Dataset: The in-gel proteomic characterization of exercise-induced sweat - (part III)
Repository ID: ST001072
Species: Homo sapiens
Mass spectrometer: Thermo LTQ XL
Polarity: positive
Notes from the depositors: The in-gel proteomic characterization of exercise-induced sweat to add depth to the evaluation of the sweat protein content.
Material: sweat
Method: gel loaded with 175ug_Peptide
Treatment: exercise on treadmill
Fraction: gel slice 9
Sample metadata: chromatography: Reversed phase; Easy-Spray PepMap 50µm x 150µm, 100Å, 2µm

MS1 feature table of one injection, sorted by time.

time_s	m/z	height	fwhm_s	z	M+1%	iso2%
1567	501.232	3.1e3	116	-	-	-
1576	755.370	5.4e3	35	-	-	-
1585	1521.777	3.2e3	71	-	-	-
1585	378.041	3.0e3	91	-	-	-
1585	453.031	2.6e3	152	-	-	-
1594	352.162	6.7e3	45	-	-	-
1594	595.283	6.4e3	27	-	-	-
1594	477.009	3.7e3	156	-	-	-
1612	588.097	5.9e3	102	-	-	-
1612	626.976	3.0e3	150	-	-	-
1621	573.056	4.1e3	148	-	-	-
1621	413.266	2.7e3	68	-	-	-
1621	377.064	1.6e3	54	-	-	-
1630	445.314	6.7e3	87	-	-	-
1639	690.129	4.3e3	150	-	-	-
1639	1521.931	1.7e3	73	-	-	-
1648	416.036	1.9e3	54	-	-	-
1657	728.358	4.1e3	62	-	-	-
1657	468.073	3.0e3	205	-	-	-
1657	414.069	2.7e3	52	-	-	-
1662	597.014	2.6e3	70	-	-	-
1668	796.457	8.6e3	34	-	-	-
1668	409.208	7.2e3	28	-	-	-
1668	488.272	4.4e3	23	-	-	-
1668	411.224	2.9e3	42	-	-	-
1673	710.370	8.3e3	29	-	-	-
1673	350.219	5.3e3	23	-	-	-
1673	829.394	2.5e3	37	-	-	-
1673	611.003	2.3e3	67	-	-	-
1681	1109.461	3.7e3	87	-	-	-
1681	726.336	3.6e3	37	-	-	-
1681	471.075	3.0e3	45	-	-	-
1691	1126.161	3.7e3	28	-	-	-
1699	1147.385	6.9e3	22	-	-	-
1699	377.113	6.3e3	32	-	-	-
1705	378.041	2.0e3	37	-	-	-
1710	660.357	4.0e3	115	-	-	-
1710	1096.464	3.4e3	30	-	-	-
1710	413.267	3.2e3	46	-	-	-
1713	596.042	3.8e3	129	-	-	-
